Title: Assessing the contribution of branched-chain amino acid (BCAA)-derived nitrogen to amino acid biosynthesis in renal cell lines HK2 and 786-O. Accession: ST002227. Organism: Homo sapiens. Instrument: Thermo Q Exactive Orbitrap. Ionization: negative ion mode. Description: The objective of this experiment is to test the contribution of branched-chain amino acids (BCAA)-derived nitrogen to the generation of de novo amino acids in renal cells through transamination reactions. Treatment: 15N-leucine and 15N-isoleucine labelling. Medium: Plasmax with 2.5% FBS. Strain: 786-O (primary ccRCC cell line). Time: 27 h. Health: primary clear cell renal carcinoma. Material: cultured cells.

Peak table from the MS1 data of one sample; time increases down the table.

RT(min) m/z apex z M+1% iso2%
13.70 131.034 7.3e4 - - -
13.72 350.860 2.6e5 - - -
13.72 126.905 2.5e5 - - -
13.72 85.029 1.7e5 - - -
13.72 260.891 1.4e5 - - -
13.72 507.989 1.2e5 - - -
13.74 304.078 1.1e5 - - -
13.76 96.977 2.0e5 - - -
13.76 78.919 1.9e5 - - -
13.76 125.899 1.6e5 - - -
13.76 332.858 1.1e5 - - -
13.76 215.837 5.7e4 - - -
13.78 138.019 6.0e5 - - -
13.78 80.916 2.1e5 - - -
13.78 107.050 1.2e5 - - -
13.78 380.850 7.1e4 - - -
13.78 402.832 6.3e4 - - -
13.80 330.860 1.1e5 - - -
13.80 219.185 6.8e4 - - -
13.82 84.009 7.1e5 - - -
13.85 96.960 3.6e5 - - -
13.87 504.927 1.4e5 - - -
13.87 300.884 8.8e4 - - -
13.89 121.029 7.6e5 - - -
13.89 96.978 2.1e5 - - -
13.89 248.022 2.0e5 1 17 -
13.89 204.033 1.0e5 - - -
13.89 422.086 8.2e4 - - -
13.89 154.070 7.7e4 - - -
13.91 482.960 7.5e5 - - -
13.91 138.019 6.2e5 - - -
13.93 99.925 1.3e5 - - -
13.93 161.045 6.7e4 - - -
13.95 235.953 3.9e5 - - -
13.95 144.975 3.6e5 - - -
13.95 273.882 3.1e5 - - -
13.97 96.960 2.6e5 - - -
13.97 483.957 1.8e5 1 28 -
13.97 251.961 5.7e4 - - -
13.97 96.966 5.5e4 - - -
13.99 98.024 2.5e5 - - -
13.99 96.977 2.2e5 - - -
13.99 94.993 2.2e5 - - -
13.99 442.016 6.3e4 - - -
13.99 505.927 6.3e4 - - -
14.01 239.139 4.5e5 1 15 -
14.01 96.960 2.5e5 - - -
14.01 125.900 1.5e5 - - -
14.01 192.919 1.3e5 - - -
14.01 219.163 8.7e4 - - -
14.01 314.930 6.3e4 - - -
14.01 316.849 6.0e4 - - -
14.03 121.029 7.8e5 - - -
14.03 105.936 7.2e5 - - -
14.03 579.025 6.9e5 1 29 9
14.03 313.930 3.0e5 - - -
14.03 143.915 2.3e5 - - -
14.03 170.082 6.1e4 - - -
14.05 84.009 6.5e5 - - -
14.05 78.919 2.1e5 - - -
14.05 402.994 8.8e4 - - -
14.08 78.959 5.5e5 - - -
14.08 102.056 2.3e5 - - -
14.10 76.970 2.2e5 - - -
14.10 125.899 1.4e5 - - -
14.16 78.919 1.8e5 - - -
14.18 94.993 2.5e5 - - -
14.18 96.960 2.0e5 - - -
14.18 219.166 7.5e4 - - -
14.21 80.916 2.1e5 - - -
14.21 118.918 1.6e5 - - -
14.23 78.959 4.8e5 - - -
14.23 95.980 3.5e5 - - -
14.23 238.127 1.3e5 - - -
14.29 134.894 6.7e4 - - -
14.31 76.970 2.3e5 - - -
14.31 131.082 1.6e5 - - -
14.31 270.888 9.5e4 - - -
14.34 102.056 2.2e5 - - -
14.36 117.928 3.0e5 - - -
14.36 94.993 2.7e5 - - -
14.36 233.923 5.7e4 - - -
14.36 266.740 5.2e4 - - -
14.38 96.960 1.6e5 - - -
14.44 121.029 7.0e5 - - -
14.47 78.959 4.0e5 - - -
14.47 103.999 2.6e5 - - -
14.49 94.993 3.1e5 - - -
14.49 125.900 1.3e5 - - -
14.51 481.976 2.0e5 1 14 -
14.51 120.045 5.8e4 - - -
14.53 95.980 3.1e5 - - -
14.55 98.024 2.3e5 - - -
14.55 338.988 2.0e5 - - -
14.55 129.055 1.6e5 - - -
14.57 144.975 4.0e5 - - -
14.60 194.914 5.8e4 - - -
14.62 126.905 2.5e5 - - -
14.62 99.925 1.3e5 - - -
14.62 219.185 7.4e4 - - -
14.64 117.928 3.3e5 - - -
14.64 194.896 5.4e4 - - -
14.66 121.029 6.8e5 - - -
14.66 78.959 3.4e5 - - -
14.66 209.008 1.3e5 - - -
14.66 132.923 8.7e4 - - -
14.66 110.024 7.4e4 - - -
14.68 302.051 7.2e5 - - -
14.68 84.009 6.2e5 - - -
14.68 321.058 5.4e5 1 11 -
14.68 192.911 4.0e5 - - -
14.68 78.919 1.9e5 - - -
14.68 198.953 7.5e4 - - -
14.68 216.051 7.0e4 - - -
14.68 382.820 5.2e4 - - -
14.71 303.047 1.4e5 - - -
14.71 94.982 9.4e4 - - -
14.71 159.527 8.7e4 - - -
14.71 240.051 8.4e4 - - -
14.73 196.903 3.2e5 - - -
14.73 164.035 1.7e5 - - -
14.73 274.880 1.3e5 - - -
14.73 342.043 1.0e5 - - -
14.75 144.975 3.9e5 - - -
14.75 96.960 1.6e5 - - -
14.75 114.056 1.5e5 - - -
14.75 303.055 5.7e4 - - -
14.77 219.186 6.5e4 - - -
14.79 146.965 5.8e5 - - -
14.79 98.024 2.3e5 - - -
14.81 114.934 1.6e5 - - -
14.81 118.926 9.5e4 - - -
14.83 196.909 1.1e5 - - -
14.86 78.919 1.8e5 - - -
14.86 219.166 7.8e4 - - -
14.88 121.029 6.7e5 - - -
14.88 78.959 3.0e5 - - -
14.88 155.946 5.9e4 - - -
14.90 138.019 5.9e5 - - -
14.90 94.993 3.6e5 - - -
14.90 102.056 2.4e5 - - -
14.92 154.947 4.7e5 - - -
14.92 99.925 1.2e5 - - -
14.94 144.975 4.1e5 1 3 -
14.94 126.905 2.3e5 - - -
14.94 125.900 1.3e5 - - -
14.99 94.993 3.7e5 - - -
14.99 80.917 2.0e5 - - -
14.99 78.919 1.9e5 - - -
15.01 258.890 9.5e4 - - -
15.01 219.185 8.5e4 - - -
15.03 129.092 4.4e5 - - -
15.03 96.977 2.3e5 - - -
15.03 252.485 5.7e4 - - -
15.03 485.197 5.2e4 - - -
15.06 146.965 6.5e5 - - -
15.06 84.009 5.9e5 - - -
15.06 96.960 1.3e5 - - -
15.08 121.029 6.8e5 - - -
15.08 138.019 5.8e5 - - -
15.08 144.975 4.3e5 - - -
15.10 280.872 9.2e4 - - -
15.12 117.019 1.3e5 - - -
15.14 152.035 2.0e5 - - -
15.17 143.915 2.2e5 - - -
15.17 521.982 1.2e5 1 22 -
15.17 99.925 1.2e5 - - -
15.19 117.928 3.0e5 - - -
15.19 80.917 2.0e5 - - -
15.19 125.900 1.6e5 - - -
15.21 94.993 4.0e5 - - -
15.21 95.980 3.2e5 - - -
15.21 115.920 8.5e4 - - -
15.23 138.019 5.3e5 - - -
15.25 85.029 1.6e5 - - -
15.25 230.075 5.8e4 - - -
15.30 232.924 4.1e5 - - -
15.32 154.947 5.3e5 - - -
15.32 173.957 2.8e5 1 16 -
15.32 174.954 2.0e5 - - -
15.36 123.902 5.2e5 - - -
15.36 129.055 1.8e5 - - -
15.38 346.844 9.7e4 - - -
15.40 154.036 5.6e4 - - -
15.43 156.942 4.9e5 - - -
15.43 126.905 2.0e5 - - -
15.45 121.029 6.7e5 - - -
15.45 105.936 6.5e5 - - -
15.45 84.009 6.2e5 - - -
15.45 144.975 4.5e5 - - -
15.45 80.917 2.3e5 - - -
15.45 125.900 1.5e5 - - -
15.47 103.999 2.2e5 - - -
15.51 102.056 2.4e5 - - -
15.57 105.936 6.7e5 - - -
15.57 94.993 4.9e5 - - -
15.57 125.900 1.5e5 - - -
15.71 121.029 6.6e5 - - -
15.71 84.009 6.2e5 - - -
15.73 144.975 4.9e5 - - -
